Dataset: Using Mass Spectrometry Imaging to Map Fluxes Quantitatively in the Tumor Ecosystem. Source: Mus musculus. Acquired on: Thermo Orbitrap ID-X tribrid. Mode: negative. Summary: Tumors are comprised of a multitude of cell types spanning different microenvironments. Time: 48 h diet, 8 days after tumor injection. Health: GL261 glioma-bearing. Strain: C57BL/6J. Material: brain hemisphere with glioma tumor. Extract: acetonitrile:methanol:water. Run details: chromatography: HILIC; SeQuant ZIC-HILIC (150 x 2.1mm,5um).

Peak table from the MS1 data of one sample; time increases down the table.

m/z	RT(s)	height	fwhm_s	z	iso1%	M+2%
180.522	464	8.8e3	8	2	14	-
92.022	464	7.8e3	15	-	-	-
460.028	464	6.3e3	13	-	-	-
371.081	464	5.7e3	12	1	16	-
118.998	464	4.6e3	10	-	-	-
440.028	464	4.0e3	13	1	16	-
465.044	464	3.3e3	12	1	33	-
129.019	464	3.3e3	57	-	-	-
80.965	464	3.2e3	40	-	-	-
259.013	464	2.9e3	17	-	-	-
482.010	464	2.6e3	13	-	-	-
725.111	464	2.3e3	8	-	-	-
162.982	464	2.3e3	32	-	-	-
406.015	464	2.0e3	12	-	-	-
103.999	464	2.0e3	38	-	-	-
445.045	464	1.9e3	10	-	-	-
370.077	465	1.3e4	13	-	-	-
384.033	465	1.1e4	12	1	20	-
389.050	465	5.3e3	15	1	35	29
77.970	465	3.9e3	19	-	-	-
183.030	465	3.6e3	12	-	-	-
74.025	465	3.3e3	38	-	-	-
367.058	465	3.1e3	8	-	-	-
122.907	465	3.0e3	25	-	-	-
121.029	465	3.0e3	25	-	-	-
171.139	465	2.1e3	52	-	-	-
730.123	465	1.8e3	8	1	70	-
117.929	467	6.0e3	42	-	-	-
143.916	467	5.3e3	13	-	-	-
232.925	467	5.1e3	13	-	-	-
179.058	467	4.4e3	25	-	-	-
93.001	469	2.9e4	15	-	-	-
88.988	469	1.5e4	8	-	-	-
96.977	469	9.3e3	42	-	-	-
75.962	469	7.5e3	25	-	-	-
75.009	469	5.8e3	25	-	-	-
237.125	469	5.4e3	46	1	19	-
173.009	469	5.0e3	15	-	-	-
252.983	469	4.2e3	13	-	-	-
194.940	469	3.6e3	13	-	-	-
158.944	469	3.5e3	12	-	-	-
196.939	469	3.3e3	21	-	-	-
136.962	469	3.1e3	17	-	-	-
90.971	469	2.9e3	25	-	-	-
173.957	469	2.7e3	13	-	-	-
541.086	469	2.6e3	10	-	-	-
294.179	469	2.1e3	25	-	-	-
198.954	469	1.9e3	31	-	-	-
172.958	471	2.7e4	25	-	-	-
112.052	471	2.0e4	12	1	5	-
235.954	471	1.9e4	25	-	-	-
154.062	471	8.1e3	25	-	-	-
87.009	471	7.1e3	17	-	-	-
144.975	471	5.2e3	46	-	-	-
166.957	471	4.3e3	25	-	-	-
87.003	471	3.2e3	34	-	-	-
196.929	471	3.1e3	12	-	-	-
93.009	471	2.5e3	19	-	-	-
155.947	471	2.4e3	10	-	-	-
313.931	471	2.2e3	19	-	-	-
241.060	473	1.2e4	17	-	-	-
402.995	473	7.3e3	12	-	-	-
281.004	473	6.8e3	10	-	-	-
157.123	473	5.9e3	36	-	-	-
105.936	473	5.2e3	25	-	-	-
85.030	473	4.7e3	17	-	-	-
168.981	473	2.6e3	13	-	-	-
122.967	473	2.6e3	23	-	-	-
188.939	473	2.4e3	23	-	-	-
330.960	473	2.4e3	13	-	-	-
165.040	473	2.4e3	12	-	-	-
410.019	473	2.1e3	12	-	-	-
115.040	473	2.1e3	50	-	-	-
78.967	473	2.0e3	35	-	-	-
411.022	473	1.8e3	10	-	-	-
265.043	475	2.4e4	12	-	-	-
293.176	475	8.1e3	52	-	-	-
265.020	475	5.8e3	10	-	-	-
173.496	475	5.1e3	17	-	-	-
280.105	475	4.8e3	10	-	-	-
262.033	475	4.8e3	12	-	-	-
178.051	475	4.2e3	50	-	-	-
281.109	475	4.2e3	10	-	-	-
281.249	475	4.0e3	46	1	29	-
263.036	475	3.2e3	15	-	-	-
264.039	475	3.1e3	12	-	-	-
148.040	475	2.9e3	23	-	-	-
116.959	475	2.3e3	10	-	-	-
318.094	475	1.8e3	10	-	-	-
133.014	477	2.6e4	25	-	-	-
279.036	477	1.2e4	10	-	-	-
259.018	477	8.1e3	10	-	-	-
283.115	477	7.5e3	10	-	-	-
282.112	477	7.1e3	10	-	-	-
337.000	477	6.9e3	17	-	-	-
284.119	477	5.6e3	10	-	-	-
285.122	477	4.2e3	10	-	-	-
121.029	477	3.4e3	13	-	-	-
356.999	477	3.2e3	12	-	-	-
279.102	477	2.9e3	10	-	-	-
227.202	477	2.6e3	40	-	-	-
261.073	477	2.4e3	10	-	-	-
625.947	477	2.4e3	12	-	-	-
135.028	477	2.3e3	10	-	-	-
531.984	477	2.2e3	8	-	-	-
416.966	477	2.2e3	10	-	-	-
154.966	477	2.0e3	54	-	-	-
535.984	477	1.9e3	8	-	-	-
255.233	479	3.1e4	50	1	17	-
187.995	479	2.8e4	6	-	-	-
510.002	479	2.4e4	10	-	-	-
527.958	479	2.2e4	12	1	26	9
508.999	479	1.9e4	12	-	-	-
283.264	479	1.6e4	48	1	17	-
112.985	479	1.6e4	31	-	-	-
527.971	479	1.2e4	12	1	16	16
426.022	479	1.1e4	10	1	17	-
134.047	479	1.1e4	15	1	9	-
532.975	479	1.0e4	10	1	41	21
263.475	479	9.9e3	8	2	17	-
252.491	479	9.2e3	10	-	-	-
209.030	479	8.8e3	25	-	-	-
90.971	479	6.4e3	15	-	-	-
75.962	479	6.0e3	10	-	-	-
431.039	479	5.6e3	8	1	35	-
254.999	479	5.1e3	8	2	29	-
532.988	479	5.0e3	12	1	29	43
118.918	479	4.4e3	12	-	-	-
102.056	479	4.0e3	40	-	-	-
265.984	479	3.8e3	10	1	31	-
281.051	479	3.1e3	8	-	-	-
91.040	479	3.0e3	33	-	-	-
162.982	479	2.8e3	25	-	-	-
543.936	479	2.7e3	12	-	-	-
253.218	479	2.4e3	44	-	-	-
583.966	479	2.4e3	12	-	-	-
530.967	479	2.3e3	12	-	-	-
603.965	479	2.3e3	12	-	-	-
531.971	479	2.3e3	12	-	-	-
587.978	479	2.0e3	8	-	-	-
530.981	479	1.8e3	8	-	-	-
130.051	479	1.8e3	59	-	-	-
93.001	481	3.0e4	25	-	-	-
112.052	481	2.2e4	12	-	-	-
184.985	481	2.1e4	8	-	-	-
126.905	481	1.5e4	52	-	-	-
101.024	481	1.5e4	169	-	-	-
265.973	481	1.4e4	10	-	-	-
92.022	481	7.0e3	13	-	-	-
195.906	481	6.7e3	37	-	-	-
87.009	481	6.7e3	10	-	-	-
262.963	481	6.0e3	10	-	-	-
272.883	481	5.5e3	35	-	-	-
121.041	481	4.1e3	21	-	-	-
343.950	481	2.9e3	10	-	-	-
116.035	481	2.6e3	48	-	-	-
87.003	481	2.5e3	17	-	-	-
549.939	481	2.4e3	10	-	-	-
142.051	481	2.3e3	35	-	-	-
101.061	481	2.1e3	61	-	-	-
251.041	481	2.1e3	12	-	-	-
192.911	481	2.0e3	6	-	-	-
549.953	481	2.0e3	12	1	42	-
199.170	481	1.8e3	40	-	-	-
90.028	483	8.2e3	29	-	-	-
123.902	483	7.2e3	12	-	-	-
154.062	483	7.0e3	17	-	-	-
173.009	483	5.7e3	13	-	-	-
247.057	483	3.6e3	12	-	-	-
742.069	483	3.5e3	8	-	-	-
747.083	483	2.6e3	10	-	-	-
190.036	483	2.2e3	8	-	-	-
304.079	483	2.2e3	8	-	-	-
96.985	483	2.2e3	50	-	-	-
113.035	483	2.0e3	21	-	-	-
229.047	483	1.9e3	8	-	-	-
114.056	483	1.8e3	38	-	-	-
202.079	483	1.8e3	42	-	-	-
128.035	485	1.4e4	304	-	-	-
236.024	485	1.1e4	10	-	-	-
100.986	485	8.2e3	19	-	-	-
88.040	485	7.9e3	50	-	-	-
79.957	485	6.8e3	8	-	-	-
83.025	485	6.8e3	36	-	-	-
189.004	485	6.3e3	8	-	-	-
105.936	485	4.9e3	12	-	-	-
270.812	485	4.5e3	48	-	-	-
125.900	485	3.2e3	23	-	-	-
147.030	485	3.1e3	13	-	-	-
116.072	485	2.5e3	48	-	-	-
135.045	485	2.2e3	66	-	-	-
94.978	485	2.2e3	8	-	-	-
203.104	485	2.2e3	8	-	-	-
247.963	485	2.0e3	17	-	-	-
314.120	487	3.8e4	10	-	-	-
309.104	487	3.1e4	10	-	-	-
306.094	487	2.7e4	10	-	-	-
290.090	487	2.1e4	10	-	-	-
293.100	487	1.9e4	10	-	-	-
294.103	487	1.8e4	10	-	-	-
295.106	487	1.4e4	10	-	-	-
292.097	487	1.3e4	10	-	-	-
262.953	487	1.2e4	13	-	-	-
296.110	487	1.0e4	12	-	-	-
177.022	487	9.8e3	8	-	-	-
178.026	487	9.0e3	8	-	-	-
291.093	487	8.9e3	12	-	-	-
492.087	487	8.3e3	12	-	-	-
229.952	487	7.7e3	13	-	-	-
96.959	487	7.3e3	10	-	-	-
288.083	487	7.3e3	12	-	-	-
497.104	487	6.8e3	12	-	-	-
498.107	487	6.0e3	12	-	-	-
176.019	487	6.0e3	10	-	-	-
209.978	487	5.8e3	10	-	-	-
501.116	487	5.2e3	12	-	-	-
499.110	487	5.0e3	12	-	-	-
496.100	487	4.9e3	12	-	-	-
500.114	487	4.8e3	12	-	-	-
494.094	487	3.9e3	10	-	-	-
226.942	487	3.8e3	13	-	-	-
325.065	487	3.6e3	10	-	-	-
154.048	487	3.4e3	6	-	-	-
502.120	487	3.1e3	12	-	-	-
265.057	487	3.0e3	13	-	-	-
401.061	487	2.9e3	10	-	-	-
333.092	487	2.9e3	6	-	-	-
96.009	487	2.7e3	48	-	-	-
175.015	487	2.6e3	12	-	-	-
330.082	487	2.6e3	8	-	-	-
373.989	487	2.5e3	13	-	-	-
288.950	487	2.3e3	12	-	-	-
334.095	487	2.3e3	8	-	-	-
410.090	487	1.9e3	10	-	-	-
411.094	487	1.9e3	8	-	-	-
332.088	487	1.8e3	10	-	-	-
88.987	489	3.4e4	6	1	11	5
307.097	489	3.3e4	10	-	-	-
285.073	489	3.2e4	12	1	14	14
289.087	489	1.0e4	12	-	-	-
151.038	489	6.8e3	12	-	-	-
93.000	489	4.8e3	21	-	-	-
155.553	489	4.1e3	12	-	-	-
156.055	489	3.6e3	8	-	-	-
153.045	489	3.5e3	8	-	-	-
154.550	489	3.2e3	8	-	-	-
489.078	489	3.2e3	12	-	-	-
74.025	489	3.0e3	10	-	-	-
206.968	489	3.0e3	10	-	-	-
97.041	489	2.0e3	23	-	-	-
152.543	489	1.9e3	8	-	-	-
402.012	489	1.8e3	8	-	-	-
295.067	491	1.7e4	12	1	11	-
189.004	491	1.6e4	10	-	-	-
177.023	491	1.3e4	6	-	-	-
179.029	491	1.2e4	10	-	-	-
277.991	491	9.4e3	10	-	-	-
176.019	491	8.3e3	6	-	-	-
92.022	491	6.7e3	17	-	-	-
87.009	491	5.4e3	19	-	-	-
105.936	491	4.6e3	27	-	-	-
153.546	491	4.3e3	10	-	-	-
133.033	491	3.4e3	10	-	-	-
249.062	491	2.8e3	10	-	-	-
118.942	491	2.8e3	15	-	-	-
156.556	491	2.6e3	13	-	-	-
210.972	491	2.1e3	10	-	-	-
134.036	491	2.0e3	10	-	-	-
208.045	491	1.9e3	8	-	-	-
308.079	491	1.9e3	8	-	-	-
186.965	491	1.8e3	25	-	-	-
140.966	491	1.8e3	10	-	-	-
133.052	491	1.7e3	17	-	-	-
112.052	492	1.9e4	36	-	-	-
196.938	492	1.8e4	6	-	-	-
618.171	492	7.5e3	8	1	42	84
619.174	492	6.9e3	8	-	-	-
617.167	492	6.4e3	6	1	53	50
621.180	492	5.9e3	8	-	-	-
274.981	492	5.8e3	10	-	-	-
616.164	492	5.6e3	10	-	-	-
134.047	492	4.7e3	52	-	-	-
289.068	492	4.0e3	6	-	-	-
622.179	492	3.9e3	10	-	-	-
75.009	492	3.9e3	25	-	-	-
138.969	492	3.8e3	10	-	-	-
99.020	492	3.5e3	31	-	-	-
623.187	492	3.4e3	8	-	-	-
98.956	492	2.8e3	21	-	-	-
310.085	492	2.6e3	8	-	-	-
308.581	492	2.6e3	8	-	-	-
309.082	492	2.3e3	8	-	-	-
307.577	492	2.0e3	8	-	-	-
614.154	492	2.0e3	8	-	-	-
611.145	492	1.8e3	8	-	-	-
294.916	492	1.7e3	12	-	-	-
76.969	494	1.0e4	8	-	-	-
401.051	494	9.8e3	10	-	-	-
363.960	494	6.6e3	8	-	-	-
410.081	494	6.1e3	8	-	-	-
409.077	494	6.0e3	6	-	-	-
406.068	494	6.0e3	6	-	-	-
411.085	494	4.6e3	8	-	-	-
252.934	494	4.3e3	8	-	-	-
408.074	494	4.0e3	6	-	-	-
270.926	494	3.4e3	8	-	-	-
360.950	494	3.2e3	17	-	-	-
407.071	494	2.9e3	8	-	-	-
412.088	494	2.8e3	6	-	-	-
404.061	494	2.7e3	8	-	-	-
330.911	494	2.4e3	10	-	-	-
414.860	494	2.3e3	6	-	-	-
256.906	494	2.1e3	15	-	-	-
294.907	494	2.1e3	8	-	-	-
174.937	494	2.1e3	12	-	-	-
261.073	494	2.0e3	12	-	-	-
252.915	494	1.9e3	6	-	-	-
285.963	496	2.1e4	8	-	-	-
282.953	496	9.4e3	10	-	-	-
194.937	496	3.7e3	11	-	-	-
200.953	496	2.6e3	17	-	-	-
79.957	498	2.5e4	15	-	-	-
196.923	498	1.4e4	10	-	-	-
98.964	498	4.7e3	10	-	-	-
97.959	498	4.2e3	8	-	-	-
314.880	498	3.0e3	10	-	-	-
448.889	498	3.0e3	13	-	-	-
265.020	498	2.8e3	8	-	-	-
191.019	500	1.6e4	8	-	-	-
138.935	500	9.0e3	10	-	-	-
169.985	500	8.6e3	8	-	-	-
176.926	500	7.5e3	8	-	-	-
102.056	500	2.8e3	9	-	-	-
174.966	500	2.5e3	8	-	-	-
374.879	500	2.1e3	8	-	-	-
94.990	502	2.6e4	25	-	-	-
174.951	502	1.5e4	9	-	-	-
726.798	502	6.8e3	38	-	-	-
106.965	502	5.2e3	34	-	-	-
80.963	502	4.4e3	10	-	-	-
353.005	502	3.9e3	10	-	-	-
174.948	502	3.6e3	17	-	-	-
148.040	502	2.5e3	15	-	-	-
264.943	504	1.7e4	9	1	20	20
166.975	504	1.6e4	8	1	21	-
350.911	504	1.3e4	29	-	-	-
550.832	504	7.7e3	29	1	15	-
345.949	506	3.3e4	8	-	-	-
196.939	506	2.9e4	15	-	-	-
342.939	506	1.4e4	9	1	26	23
372.891	506	8.5e3	27	-	-	-
702.852	506	6.0e3	23	-	-	-
726.789	506	4.4e3	40	-	-	-
254.923	506	4.3e3	8	-	-	-
80.965	506	4.0e3	13	-	-	-
374.866	506	3.8e3	42	-	-	-
256.948	506	3.0e3	27	-	-	-
725.809	506	2.6e3	9	-	-	-
521.913	506	2.4e3	8	-	-	-
203.020	506	2.3e3	11	-	-	-
118.918	506	2.2e3	11	-	-	-
158.925	506	2.0e3	23	-	-	-
87.003	506	1.9e3	19	-	-	-
448.899	506	1.9e3	27	-	-	-
94.980	508	2.7e4	11	-	-	-
91.021	508	2.1e4	13	-	-	-
372.903	508	1.2e4	17	-	-	-
192.023	508	5.7e3	9	-	-	-
94.989	508	3.9e3	19	-	-	-
702.844	508	3.2e3	29	-	-	-
626.842	508	2.6e3	17	-	-	-
538.861	508	2.1e3	27	-	-	-
116.025	508	2.0e3	17	-	-	-
457.003	508	2.0e3	8	-	-	-
86.974	510	8.0e3	13	-	-	-
115.022	510	6.2e3	6	-	-	-
114.019	510	4.2e3	11	-	-	-
281.038	510	4.2e3	9	-	-	-
442.018	512	1.7e4	11	1	13	-
83.025	512	4.7e3	11	-	-	-
617.983	512	3.1e3	11	-	-	-
95.980	513	7.6e3	19	-	-	-
99.926	513	7.5e3	15	-	-	-
113.015	513	7.5e3	11	-	-	-
91.040	513	2.4e3	17	-	-	-
154.947	513	2.1e3	8	-	-	-
116.928	515	2.7e4	9	-	-	-
115.022	515	1.5e4	9	-	-	-
116.025	515	1.4e4	11	-	-	-
114.019	515	1.2e4	11	-	-	-
126.905	515	1.2e4	17	-	-	-
447.035	515	5.6e3	11	1	38	29
549.850	515	4.2e3	23	-	-	-
90.019	515	3.8e3	11	-	-	-
350.908	515	3.3e3	34	-	-	-
77.970	515	3.0e3	13	-	-	-
89.016	515	2.9e3	11	-	-	-
148.040	515	2.9e3	29	-	-	-
372.001	515	2.5e3	8	-	-	-
615.108	515	2.4e3	11	-	-	-
